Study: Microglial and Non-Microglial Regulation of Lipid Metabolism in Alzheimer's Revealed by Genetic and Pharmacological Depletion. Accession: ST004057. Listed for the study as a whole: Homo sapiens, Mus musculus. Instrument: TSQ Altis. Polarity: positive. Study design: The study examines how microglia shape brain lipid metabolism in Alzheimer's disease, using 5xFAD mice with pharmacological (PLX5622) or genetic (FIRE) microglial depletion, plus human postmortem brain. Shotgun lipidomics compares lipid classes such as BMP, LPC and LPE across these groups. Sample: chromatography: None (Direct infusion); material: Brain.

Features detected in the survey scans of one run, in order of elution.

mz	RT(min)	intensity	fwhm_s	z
988.7	5.39	3.9e5	11	-
941.5	5.40	6.3e5	24	-
748.9	5.40	5.0e5	10	-
610.3	5.40	4.1e5	26	-
617.0	5.40	3.9e5	17	-
846.0	5.40	3.9e5	7	-
952.6	5.40	3.9e5	12	-
991.4	5.40	3.8e5	280	-
778.7	5.42	6.7e5	5	-
892.7	5.42	5.5e5	23	-
658.3	5.42	4.7e5	272	-
618.3	5.42	4.7e5	23	-
703.2	5.42	4.4e5	8	-
623.5	5.42	4.0e5	52	-
985.3	5.42	3.9e5	30	-
668.5	5.43	4.9e5	21	-
830.9	5.43	4.6e5	10	-
669.2	5.44	7.9e5	54	-
667.2	5.44	7.0e5	23	-
824.2	5.44	6.6e5	6	-
667.6	5.44	6.2e5	19	-
773.4	5.44	5.1e5	22	-
890.8	5.44	4.9e5	5	-
678.7	5.44	4.7e5	12	-
869.8	5.44	4.5e5	10	-
830.1	5.44	4.4e5	6	-
911.9	5.44	3.9e5	25	-
982.7	5.44	3.8e5	40	-
862.9	5.46	3.9e5	12	-
890.3	5.47	5.7e5	29	-
666.2	5.47	5.0e5	12	-
633.0	5.47	4.6e5	6	-
926.2	5.47	4.4e5	14	-
949.6	5.47	4.1e5	276	-
907.1	5.47	4.1e5	22	-
627.3	5.48	5.5e5	41	-
937.7	5.48	4.7e5	11	-
603.0	5.48	4.3e5	9	-
891.7	5.48	3.9e5	10	-
856.5	5.50	5.1e5	12	-
653.6	5.50	5.1e5	6	-
896.5	5.50	4.6e5	9	-
757.7	5.50	4.4e5	17	-
859.7	5.50	4.1e5	6	-
785.7	5.51	8.7e5	4	-
865.2	5.51	4.1e5	7	-
969.3	5.51	4.1e5	18	-
676.9	5.51	4.0e5	12	-
665.7	5.51	4.0e5	30	-
690.9	5.51	4.0e5	6	-
802.1	5.52	5.8e5	6	-
629.1	5.52	5.2e5	20	-
634.7	5.52	4.7e5	14	-
650.5	5.52	4.6e5	6	-
961.2	5.52	4.5e5	29	-
613.6	5.52	4.0e5	29	-
844.5	5.54	5.7e5	31	-
897.2	5.54	4.5e5	22	-
881.5	5.54	4.5e5	284	-
996.1	5.54	4.4e5	10	-
970.2	5.54	4.0e5	22	-
772.5	5.55	6.2e5	12	-
657.3	5.55	5.7e5	85	-
847.5	5.55	5.3e5	329	-
663.3	5.55	5.2e5	27	-
756.2	5.55	5.1e5	10	-
711.3	5.55	5.0e5	23	-
906.4	5.55	4.8e5	28	-
709.6	5.55	4.8e5	6	-
746.2	5.55	4.4e5	7	-
887.4	5.55	4.1e5	288	-
666.7	5.55	4.1e5	12	-
957.6	5.55	4.0e5	32	-
935.2	5.55	4.0e5	13	-
658.2	5.56	6.8e5	5	1
882.7	5.56	4.8e5	17	-
802.9	5.56	4.6e5	9	-
763.4	5.58	5.7e5	32	-
970.5	5.58	4.3e5	10	-
772.0	5.58	4.2e5	11	-
943.9	5.59	4.5e5	10	-
726.5	5.59	4.2e5	301	-
826.3	5.60	5.6e5	10	-
678.9	5.60	5.1e5	8	-
660.2	5.60	4.8e5	41	-
658.6	5.60	4.7e5	12	-
642.2	5.60	4.6e5	53	-
928.2	5.60	3.9e5	18	-
934.9	5.60	3.8e5	12	-
668.2	5.62	4.3e5	8	-
959.5	5.62	4.2e5	42	1
612.8	5.62	4.1e5	14	-
989.6	5.62	3.9e5	13	1
734.2	5.63	6.0e5	7	-
628.7	5.63	5.1e5	9	-
649.0	5.63	4.3e5	38	-
732.9	5.63	4.2e5	25	-
930.7	5.63	4.1e5	46	-
876.0	5.63	4.0e5	14	1
609.5	5.64	5.2e5	3	-
962.9	5.64	4.8e5	10	-
949.3	5.64	4.3e5	19	-
905.6	5.64	4.2e5	29	-
626.3	5.64	4.1e5	22	-
964.5	5.64	4.1e5	34	-
641.3	5.66	6.8e5	283	-
874.3	5.66	5.6e5	12	-
873.5	5.66	5.0e5	302	-
857.4	5.66	4.9e5	28	-
856.8	5.66	4.4e5	5	-
690.8	5.66	3.9e5	10	-
656.9	5.66	3.8e5	20	-
619.2	5.67	5.3e5	284	-
907.7	5.67	4.9e5	9	-
830.0	5.67	4.9e5	19	-
846.8	5.67	4.1e5	18	-
699.6	5.67	4.0e5	7	-
666.5	5.68	4.7e5	42	-
912.4	5.68	4.5e5	16	-
656.3	5.68	4.4e5	17	-
923.6	5.68	4.2e5	16	-
705.9	5.68	4.1e5	27	-
919.8	5.68	4.0e5	18	-
946.6	5.70	5.9e5	9	-
853.5	5.70	5.1e5	53	-
674.3	5.70	5.1e5	45	-
713.0	5.70	4.3e5	9	-
665.1	5.70	4.1e5	34	-
782.5	5.71	1.3e6	6	-
736.3	5.71	5.1e5	6	-
874.7	5.71	4.5e5	17	-
942.5	5.71	4.3e5	42	-
710.8	5.71	4.2e5	8	-
880.9	5.71	4.0e5	6	-
939.8	5.72	5.9e5	6	-
723.9	5.72	5.4e5	11	-
633.3	5.72	4.9e5	50	-
858.9	5.72	4.3e5	6	-
922.5	5.72	4.3e5	18	-
673.2	5.72	4.1e5	10	-
885.4	5.72	4.1e5	296	-
894.7	5.72	4.1e5	10	-
903.5	5.72	4.1e5	44	-
622.2	5.72	4.0e5	318	-
936.3	5.74	4.4e5	29	-
844.6	5.74	4.3e5	10	-
710.1	5.74	4.3e5	13	-
822.9	5.74	4.2e5	5	-
879.2	5.74	4.1e5	13	-
986.5	5.74	4.1e5	43	-
637.4	5.75	6.4e5	5	-
864.7	5.75	4.6e5	5	-
760.8	5.75	4.5e5	6	-
604.9	5.75	4.2e5	11	-
711.2	5.75	4.1e5	7	-
667.9	5.75	3.9e5	6	-
698.3	5.76	5.9e5	28	-
607.3	5.76	5.8e5	303	-
938.7	5.76	4.8e5	26	-
689.0	5.76	4.3e5	27	-
805.6	5.78	7.2e5	14	-
678.4	5.78	6.4e5	19	-
699.3	5.78	5.4e5	309	-
882.5	5.78	4.8e5	66	-
625.3	5.78	4.6e5	36	-
996.5	5.78	4.5e5	30	-
879.6	5.79	5.4e5	36	-
629.1	5.79	4.7e5	14	-
621.4	5.79	4.1e5	5	-
749.7	5.80	4.5e5	22	-
665.5	5.80	4.4e5	60	-
670.7	5.80	4.0e5	6	-
629.5	5.82	6.3e5	14	-
945.7	5.82	5.8e5	26	-
605.1	5.82	4.6e5	24	-
994.4	5.82	4.1e5	31	-
861.7	5.82	4.1e5	11	-
666.2	5.82	4.1e5	10	-
664.4	5.82	4.0e5	71	-
750.6	5.83	9.8e5	17	1
902.4	5.83	4.9e5	63	-
868.2	5.83	4.5e5	9	-
951.7	5.83	4.4e5	18	-
975.5	5.83	4.2e5	43	-
607.9	5.83	4.2e5	21	-
944.3	5.83	4.1e5	30	-
915.4	5.83	4.0e5	18	-
761.3	5.85	6.0e5	9	-
663.6	5.85	5.6e5	27	-
896.4	5.85	4.8e5	42	-
721.6	5.85	4.4e5	8	-
918.5	5.85	4.2e5	71	-
913.4	5.85	4.1e5	36	-
901.5	5.85	4.0e5	22	-
754.6	5.86	7.7e5	3	-
611.5	5.86	5.4e5	12	-
675.2	5.86	4.6e5	57	-
727.4	5.86	4.6e5	33	-
987.3	5.86	4.4e5	10	-
954.3	5.86	4.3e5	41	-
981.2	5.86	4.3e5	24	-
662.3	5.86	4.1e5	41	-
679.2	5.87	1.2e6	6	-
958.5	5.87	6.0e5	14	1
930.4	5.87	4.1e5	15	-
936.6	5.87	4.0e5	14	-
900.5	5.89	5.1e5	55	-
617.0	5.89	4.7e5	18	-
732.4	5.89	4.4e5	46	-
618.8	5.89	4.2e5	26	-
716.4	5.89	4.0e5	34	-
641.3	5.90	6.9e5	35	-
643.4	5.90	5.7e5	74	-
600.9	5.90	5.6e5	11	-
778.8	5.90	5.1e5	8	-
748.3	5.90	4.8e5	24	-
631.1	5.90	4.7e5	6	-
948.9	5.90	4.6e5	6	-
906.6	5.90	4.5e5	38	-
914.7	5.90	4.3e5	22	-
672.9	5.90	4.2e5	21	-
945.2	5.90	4.1e5	30	-
891.7	5.90	4.0e5	32	-
690.7	5.90	3.9e5	12	-
920.2	5.90	3.9e5	30	-
638.6	5.91	8.3e5	8	1
636.9	5.91	6.7e5	8	-
875.3	5.91	4.5e5	18	-
759.0	5.91	4.4e5	10	-
950.3	5.91	4.4e5	59	-
871.7	5.91	4.1e5	15	-
856.8	5.91	4.1e5	13	-
990.3	5.91	4.0e5	19	-
646.0	5.91	3.9e5	37	-
733.0	5.93	5.0e5	6	-
929.7	5.93	4.3e5	38	-
968.3	5.93	4.1e5	35	-
621.5	5.93	3.9e5	16	-
856.1	5.93	3.8e5	8	-
773.5	5.94	6.6e5	30	-
603.1	5.94	6.4e5	21	-
710.4	5.94	5.5e5	34	-
605.4	5.94	5.2e5	26	-
711.5	5.94	5.2e5	51	-
859.6	5.94	5.1e5	23	-
704.3	5.94	4.8e5	9	-
909.6	5.94	4.5e5	18	-
709.6	5.94	4.1e5	15	-
887.1	5.94	4.1e5	9	-
744.1	5.94	4.0e5	9	-
663.0	5.94	3.9e5	14	-
685.7	5.95	4.6e5	15	-
893.5	5.95	4.5e5	27	-
757.9	5.95	4.5e5	18	-
910.7	5.95	4.3e5	6	-
667.0	5.95	4.0e5	18	-
974.8	5.95	3.9e5	9	-
927.6	5.95	3.8e5	14	-
988.6	5.95	3.8e5	11	-
894.4	5.97	5.7e5	50	-
677.4	5.97	5.2e5	9	-
711.1	5.97	4.7e5	5	-
937.0	5.97	4.1e5	15	-
653.7	5.97	4.0e5	24	-
745.5	5.97	4.0e5	37	-
703.1	5.98	5.2e5	13	-
658.3	5.98	4.7e5	36	-
963.0	5.98	4.1e5	5	1
955.7	5.98	3.9e5	10	-
615.6	5.99	5.5e5	18	-
683.4	5.99	4.8e5	22	-
777.1	5.99	4.7e5	7	-
676.3	5.99	4.6e5	49	-
914.3	5.99	4.6e5	6	-
830.2	5.99	4.5e5	4	-
944.5	5.99	4.5e5	30	-
645.1	5.99	4.4e5	24	-
943.2	5.99	4.3e5	22	-
614.8	5.99	4.2e5	10	-
708.8	5.99	4.1e5	32	-
688.5	5.99	4.1e5	43	-
730.1	5.99	4.0e5	26	-
873.6	5.99	3.9e5	29	-
626.8	5.99	3.9e5	6	-
638.3	6.01	4.9e5	49	-
879.3	6.01	4.5e5	22	-
648.6	6.01	4.3e5	32	-
756.9	6.01	4.2e5	5	-
998.4	6.01	4.0e5	43	-
893.0	6.01	3.8e5	22	-
758.4	6.02	7.2e5	38	-
854.2	6.02	5.7e5	6	1
635.3	6.02	5.7e5	51	-
844.5	6.02	5.0e5	36	-
772.8	6.02	4.8e5	9	-
715.4	6.02	4.3e5	33	-
706.9	6.02	4.2e5	14	-
858.8	6.02	4.2e5	18	-
984.4	6.02	3.8e5	40	-
670.4	6.03	5.8e5	47	-
655.3	6.03	4.7e5	52	-
869.6	6.03	4.5e5	6	-
970.7	6.03	4.3e5	6	-
717.6	6.03	4.3e5	6	-
888.5	6.03	4.2e5	49	-
605.0	6.03	3.9e5	11	-
718.6	6.03	3.8e5	21	-
874.4	6.05	5.0e5	27	-
672.0	6.05	4.7e5	16	-
704.6	6.05	4.3e5	26	-
933.5	6.05	4.0e5	38	-
637.2	6.06	9.9e5	104	-
801.7	6.06	5.3e5	6	-
761.5	6.06	5.1e5	34	-
828.9	6.06	4.4e5	10	1
896.6	6.07	5.0e5	12	1
721.3	6.07	4.9e5	79	-
825.9	6.07	4.2e5	10	-
728.5	6.07	4.1e5	7	-
978.6	6.07	3.9e5	12	-
880.0	6.07	3.8e5	14	-
880.9	6.07	3.8e5	18	-
623.1	6.09	6.4e5	15	-
878.7	6.09	4.8e5	9	-
626.0	6.09	4.7e5	18	-
994.4	6.09	4.2e5	30	-
876.8	6.09	4.2e5	6	-
722.2	6.10	5.9e5	9	-
633.1	6.10	4.8e5	17	-
908.4	6.10	4.5e5	37	-
923.5	6.10	4.3e5	19	-
932.2	6.10	4.3e5	34	-
838.2	6.11	6.7e5	18	-
670.7	6.11	5.1e5	6	-
935.5	6.11	4.6e5	38	-
899.3	6.11	4.2e5	19	-
956.3	6.11	3.9e5	51	-
705.8	6.11	3.8e5	7	-
691.0	6.13	4.7e5	16	-
627.7	6.13	4.3e5	6	-
962.4	6.13	4.2e5	41	-
927.3	6.13	4.1e5	35	-
951.5	6.13	3.9e5	16	-
754.1	6.14	7.1e5	12	-
616.7	6.14	4.1e5	10	-
696.8	6.14	3.9e5	7	-
940.1	6.14	3.9e5	19	-
859.5	6.15	5.4e5	32	-
948.6	6.15	4.1e5	34	-
612.4	6.17	4.5e5	12	-
909.5	6.17	4.3e5	47	-
710.9	6.17	4.0e5	7	-
929.4	6.17	4.0e5	19	-
647.7	6.17	3.9e5	5	-
732.7	6.17	3.8e5	8	-
640.0	6.17	3.8e5	15	-
897.1	6.18	4.2e5	14	-
601.3	6.19	8.2e5	57	-
746.0	6.19	5.2e5	18	-
661.2	6.19	4.7e5	12	-
717.8	6.19	4.6e5	4	-
954.7	6.19	4.2e5	27	-
977.0	6.19	3.9e5	15	-
675.8	6.19	3.9e5	14	-
885.3	6.19	3.9e5	52	-
706.4	6.21	4.8e5	30	-
873.4	6.21	4.8e5	29	-
637.5	6.22	6.4e5	14	-
777.4	6.22	5.8e5	18	-
954.3	6.22	4.4e5	6	-
936.4	6.22	4.3e5	28	-
729.1	6.23	4.2e5	18	-
961.5	6.23	4.1e5	73	-
730.9	6.23	4.1e5	11	-
605.6	6.23	4.1e5	5	-
698.0	6.23	3.9e5	7	-
733.7	6.23	3.8e5	16	-
877.5	6.25	6.0e5	11	-
801.9	6.25	4.8e5	6	-
604.1	6.25	4.4e5	14	-
602.4	6.25	4.3e5	47	-
749.9	6.25	4.2e5	13	-
961.7	6.25	4.0e5	21	-
925.1	6.25	3.9e5	20	-
947.3	6.25	3.8e5	24	-
619.2	6.26	5.6e5	28	-
992.6	6.26	4.3e5	18	-
933.8	6.26	4.3e5	11	-
926.5	6.26	4.1e5	37	-
655.1	6.27	5.2e5	6	-
748.7	6.27	4.8e5	15	-
868.2	6.27	4.8e5	11	-
872.8	6.27	4.3e5	12	-
963.2	6.27	3.9e5	10	-
969.6	6.27	3.9e5	50	-
949.1	6.29	4.8e5	16	-
967.2	6.29	4.3e5	38	1
922.4	6.29	4.1e5	27	-
985.6	6.29	4.0e5	67	-
903.2	6.29	3.9e5	13	-
